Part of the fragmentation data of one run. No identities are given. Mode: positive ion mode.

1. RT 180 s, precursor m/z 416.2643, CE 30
51.6478 45; 60.5273 44
65.2951 45; 88.1120 100
88.4654 49; 113.0600 51
146.4308 42; 161.2912 43
250.8470 42; 259.4685 50

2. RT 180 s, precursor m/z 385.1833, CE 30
59.0606 79; 78.1019 61
78.1122 59; 88.1120 100
97.0646 92; 123.0806 73
262.9390 60; 346.0015 59

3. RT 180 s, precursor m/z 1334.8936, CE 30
141.8497 4; 166.1590 5
184.1693 37; 186.8618 4
294.2453 4; 385.2701 12
467.3481 12; 659.9818 6
668.4533 13; 750.5305 10
951.6248 11; 1033.7117 16
1234.8046 8; 1334.8922 100

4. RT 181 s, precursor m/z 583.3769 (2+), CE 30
123.1166 22; 184.1699 20
202.1073 13; 216.1229 59
284.6838 13; 285.1817 9
325.7211 12; 334.7267 14
375.7674 17; 426.2721 9
432.7835 18; 476.3167 34
476.8199 16; 533.3313 13
583.3774 100; 585.3738 10
868.5528 19; 869.5534 10

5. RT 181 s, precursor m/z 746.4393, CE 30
86.0960 3; 184.0731 100

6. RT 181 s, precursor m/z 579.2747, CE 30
171.0312 3; 184.0730 3
279.0915 2; 407.2207 2
561.2620 5; 579.2743 100

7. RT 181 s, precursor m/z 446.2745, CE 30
64.0123 29; 88.1119 100
96.9149 30; 102.0911 39
118.8492 31; 123.1170 43
136.1664 36; 285.1840 62
334.7279 74; 335.2270 34

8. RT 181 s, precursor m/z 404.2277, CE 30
88.1122 100; 105.9429 36
123.0788 44; 184.0726 35
276.2033 36; 284.2664 83
294.8329 37

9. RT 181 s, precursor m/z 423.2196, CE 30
67.0892 94; 72.5088 91
120.6912 100; 349.4381 99

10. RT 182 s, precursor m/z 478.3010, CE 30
56.1882 77; 88.1121 100
97.0634 68; 318.8743 73

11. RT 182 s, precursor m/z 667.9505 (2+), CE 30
166.1588 5; 184.1695 31
202.1070 6; 285.1802 6
302.1967 7; 325.7227 4
375.7681 10; 385.2693 7
476.3184 10; 517.3555 30
517.8572 17; 597.8890 5
617.9080 15; 618.4117 12
667.9507 100; 868.5560 11
1151.7374 10; 1152.7358 4

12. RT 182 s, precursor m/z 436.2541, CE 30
99.0437 94; 113.0595 100
123.1166 79; 157.0848 60
184.0731 70; 225.9926 62
404.0303 57

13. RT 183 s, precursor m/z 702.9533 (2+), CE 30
166.1598 17; 184.0733 34
202.1076 31; 216.1226 50
284.1851 13; 298.2013 27
312.7137 37; 313.2173 15
341.2438 15; 423.3235 13
454.3052 13; 485.2855 15
495.3423 15; 541.3476 20
636.9351 18; 637.4337 18
702.9525 100; 1107.6973 20

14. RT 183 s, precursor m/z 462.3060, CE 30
88.1120 100; 99.0439 47
111.0808 49; 123.0805 46
245.1878 42; 432.7671 43

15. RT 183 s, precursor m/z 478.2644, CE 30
59.0604 97; 86.0207 100
111.0798 68; 133.0464 96
410.1741 85; 441.9199 92

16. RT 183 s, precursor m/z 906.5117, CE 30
124.9996 3; 184.0731 100
185.0781 2; 446.0872 2
723.4380 2

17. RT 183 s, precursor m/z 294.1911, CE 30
81.9606 96; 126.8324 78
236.7434 82; 242.0605 100

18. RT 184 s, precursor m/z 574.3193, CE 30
111.0437 2; 119.0853 100
133.0649 6; 171.0469 3
253.1253 2; 271.1356 3
421.2064 2

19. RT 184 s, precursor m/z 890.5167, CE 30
124.9998 2; 184.0732 100
185.0770 3; 844.4780 3
890.5223 2

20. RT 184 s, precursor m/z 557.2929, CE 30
119.0853 100; 133.0648 7

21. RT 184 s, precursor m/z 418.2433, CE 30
88.1115 76; 97.0646 81
99.0445 100; 113.0595 63
123.0804 75; 198.9848 62

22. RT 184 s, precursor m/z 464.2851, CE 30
88.1117 100; 330.9056 88
434.4240 82; 457.2788 88

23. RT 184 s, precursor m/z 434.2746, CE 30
61.0525 33; 72.9977 41
88.1118 100; 99.8543 37
123.0802 43; 376.3258 34

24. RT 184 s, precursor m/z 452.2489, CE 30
95.0855 81; 133.0862 100
156.1327 92; 177.0888 82
309.6714 82

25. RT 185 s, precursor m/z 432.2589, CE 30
88.1120 100; 99.0443 42
119.0853 81; 214.0402 35

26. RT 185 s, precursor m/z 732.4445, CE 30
86.0963 5; 173.1445 3
184.0731 100; 187.9158 3
270.8296 3; 398.3314 3
732.4403 5

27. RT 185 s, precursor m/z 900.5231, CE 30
95.9549 2; 148.8718 3
184.0732 100; 185.0777 3

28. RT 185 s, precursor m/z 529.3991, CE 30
86.0964 2; 184.0732 100

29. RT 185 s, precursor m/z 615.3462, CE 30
82.9796 28; 89.0597 100
133.0864 94; 315.9759 27
423.3282 26

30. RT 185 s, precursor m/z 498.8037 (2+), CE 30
104.1071 17; 105.1106 8
123.1163 36; 159.0654 8
184.0738 18; 185.0770 9
202.1073 27; 216.1227 100
284.1858 12; 284.6835 30
285.1839 10; 291.1944 12
391.7434 54; 392.2437 23
485.2824 24; 498.8049 51
699.4029 27; 700.4088 7

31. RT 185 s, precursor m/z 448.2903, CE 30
88.1118 100; 99.0443 27
120.2716 16; 127.5990 16
128.5743 18; 138.2579 20
389.2663 21

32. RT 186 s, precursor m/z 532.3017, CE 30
88.1120 15; 184.0742 12
196.2499 8; 199.0576 10
391.2835 100

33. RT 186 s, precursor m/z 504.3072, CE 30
88.1119 100; 99.0436 49
113.0585 51; 141.1083 43
163.9631 48; 284.2452 48
357.1775 48

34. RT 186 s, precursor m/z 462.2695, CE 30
74.0962 52; 88.1120 100
94.9211 51; 97.0651 68
102.1272 79

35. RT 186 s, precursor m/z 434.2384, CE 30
59.0601 62; 62.8971 39
74.0251 45; 88.1120 100
97.0644 60; 98.0886 45
99.0439 66; 123.0801 58
327.1212 49; 394.2042 48
412.3755 44

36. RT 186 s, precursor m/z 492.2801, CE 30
88.1121 56; 133.8417 43
240.2074 52; 283.2164 47
363.1712 100

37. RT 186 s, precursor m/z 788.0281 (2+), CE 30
166.1597 9; 184.0733 63
184.1705 19; 202.1079 13
284.1851 9; 341.2431 18
385.2688 9; 423.3248 7
476.3195 9; 517.3589 15
617.9080 10; 618.4039 7
637.4287 8; 788.0303 100
868.5406 10; 1120.4423 7
1151.7424 16; 1152.7329 9

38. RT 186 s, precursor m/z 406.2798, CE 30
88.1122 100; 97.0646 94
106.9555 69; 123.0808 83
184.0723 81

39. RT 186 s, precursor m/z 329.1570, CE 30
70.7271 100; 74.8330 94
79.7440 80; 100.4699 86
162.4465 89; 174.9389 80

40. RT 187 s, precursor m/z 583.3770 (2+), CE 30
123.1167 20; 184.1695 20
202.1074 15; 216.1228 74
284.1859 9; 285.1816 10
298.2014 10; 325.7224 11
334.7276 18; 375.7670 22
432.7823 25; 433.2838 12
476.3168 24; 476.8185 14
533.3315 15; 583.3769 100
868.5510 24; 869.5545 9

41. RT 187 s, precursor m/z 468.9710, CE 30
58.0651 35; 67.0054 30
88.1121 43; 123.1171 92
133.0864 81; 202.1073 100
216.1238 77; 253.2537 27
312.7160 58

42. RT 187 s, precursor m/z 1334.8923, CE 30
166.1587 9; 184.1691 37
385.2703 7; 467.3449 12
668.4465 8; 750.5346 7
951.6250 9; 1033.7081 10
1334.8939 100

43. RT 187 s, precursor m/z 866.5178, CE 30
137.9930 2; 184.0731 100
185.0770 2

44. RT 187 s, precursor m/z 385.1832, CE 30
59.0602 77; 88.1121 100
97.0643 96; 279.1867 67

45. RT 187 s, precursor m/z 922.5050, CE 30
125.0000 2; 184.0731 100
329.9744 2

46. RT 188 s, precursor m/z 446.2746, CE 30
59.0602 29; 88.1121 100
123.1164 56; 202.1069 33
284.1841 35; 285.1850 31

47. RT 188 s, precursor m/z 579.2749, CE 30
67.7383 13; 69.2133 12
98.4406 13; 113.5990 14
184.0730 25; 558.0868 12
579.2706 100

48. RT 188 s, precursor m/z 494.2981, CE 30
91.1234 14; 109.8979 17
121.1021 14; 179.0480 15
339.2870 24; 353.2679 100
379.8565 15

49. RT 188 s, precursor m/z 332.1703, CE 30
88.1117 70; 96.0954 69
169.0865 100; 201.1039 60
298.7374 60; 320.0513 58

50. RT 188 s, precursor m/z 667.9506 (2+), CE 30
184.0739 4; 184.1691 22
202.1082 5; 284.6820 5
285.1837 5; 302.1953 5
375.7674 7; 385.2696 6
476.3141 16; 476.8169 6
517.3546 22; 517.8536 13
568.3608 5; 617.9042 18
618.4128 8; 667.9506 100
868.5535 9; 1151.7255 5

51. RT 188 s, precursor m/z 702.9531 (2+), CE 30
166.1588 13; 184.0732 65
202.1072 24; 216.1228 34
298.2026 21; 312.7143 35
341.2437 17; 423.3212 12
454.3030 14; 485.2863 10
495.3461 11; 541.3460 12
574.3709 10; 581.3771 10
636.9318 19; 702.9520 100
1107.6996 22; 1108.7052 11

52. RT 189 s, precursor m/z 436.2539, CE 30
56.9482 58; 97.0648 100
99.0437 76; 266.2538 60

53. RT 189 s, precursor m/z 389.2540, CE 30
59.0604 89; 86.0939 35
123.1168 66; 143.0942 100
169.0863 41; 184.0735 35
184.1340 38; 193.1406 38
202.1065 42; 216.1237 83

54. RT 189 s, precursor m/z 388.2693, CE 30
88.1118 100; 142.0570 23
184.0733 48; 304.9451 17

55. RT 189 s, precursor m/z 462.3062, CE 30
59.0604 62; 88.1121 100
95.0857 54; 97.0641 54
99.0441 56; 102.1280 63
125.0589 43; 257.1874 44

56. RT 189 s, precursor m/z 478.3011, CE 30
90.9557 76; 97.0649 100
99.0434 94; 116.9795 75
131.1094 89; 134.9001 92
236.8049 77; 327.0409 99
337.2748 82

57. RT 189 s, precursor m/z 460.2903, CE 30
88.1120 61; 119.0853 100
135.0810 46; 211.1670 42

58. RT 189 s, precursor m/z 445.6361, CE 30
59.0604 45; 88.1121 100
123.0810 69; 123.1163 41
334.7267 55; 405.9369 40

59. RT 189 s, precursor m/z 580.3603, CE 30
88.1115 10; 123.0807 14
128.0245 13; 184.0729 100

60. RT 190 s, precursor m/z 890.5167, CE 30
184.0732 100; 844.4736 4
890.5213 2

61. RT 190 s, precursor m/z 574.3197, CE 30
64.5909 30; 77.4651 37
80.7319 32; 119.0857 100
139.3060 33; 140.0718 37
344.6293 33

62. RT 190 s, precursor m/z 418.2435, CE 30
88.1122 100; 97.0651 52
102.1276 49; 113.0601 51

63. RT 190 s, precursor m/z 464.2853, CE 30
59.9086 48; 88.1118 100
97.0645 66; 107.0843 58
184.0721 85; 210.1367 52
301.8435 50; 342.8373 56

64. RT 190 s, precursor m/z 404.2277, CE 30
75.9190 47; 88.1121 100
169.0876 44; 183.9919 38
221.2081 41

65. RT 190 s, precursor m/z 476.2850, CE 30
62.0348 35; 69.0697 40
88.1121 68; 173.0316 44
199.1226 45; 433.2354 100

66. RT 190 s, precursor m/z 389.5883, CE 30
59.0603 99; 74.0960 56
88.1119 100; 114.8528 60
123.1175 81

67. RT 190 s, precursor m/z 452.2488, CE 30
74.9775 89; 86.9581 78
89.0593 100; 133.0851 88

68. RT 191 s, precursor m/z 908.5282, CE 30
104.1070 2; 124.9996 4
184.0731 100; 185.0762 6
358.1534 2; 406.2851 2
500.1471 2; 679.9079 2
725.4550 5; 748.0385 3

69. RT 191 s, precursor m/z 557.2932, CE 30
59.0603 36; 88.1119 34
89.0596 89; 109.8715 26
119.0854 100; 133.0864 93
335.2695 26; 458.1286 34
512.1029 30; 525.9059 31

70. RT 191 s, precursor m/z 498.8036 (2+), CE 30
123.1165 28; 159.0649 9
184.0737 8; 202.1071 16
216.1229 100; 217.1263 8
284.1859 9; 284.6837 23
285.1837 7; 291.1938 9
298.2000 10; 391.7435 52
392.2433 19; 485.2830 15
498.8029 46; 699.4053 30
700.4094 11; 742.4477 6

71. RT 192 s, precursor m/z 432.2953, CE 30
56.9519 30; 59.0603 49
88.1118 100; 96.1273 33
99.0439 56; 119.0859 41
221.9327 31

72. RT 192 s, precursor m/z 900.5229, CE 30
146.8176 2; 184.0731 100
185.0766 3

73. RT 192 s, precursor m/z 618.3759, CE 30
86.0963 4; 157.9364 4
184.0730 100; 215.1354 3
280.2578 4; 513.0837 3
618.3757 6

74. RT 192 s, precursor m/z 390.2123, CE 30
50.9050 53; 70.0030 46
88.1120 72; 128.1484 47
169.0861 100; 353.1473 46

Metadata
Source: Caenorhabditis elegans
Acquired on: Thermo Orbitrap ID-X Tribrid
Material: whole worms (day 1 adults)
Medium: NGM plates with OP50, 51 mM NaCl
Method: positive mode lipidomics, C18
Time: day 1 adult
Genotype: wild type
This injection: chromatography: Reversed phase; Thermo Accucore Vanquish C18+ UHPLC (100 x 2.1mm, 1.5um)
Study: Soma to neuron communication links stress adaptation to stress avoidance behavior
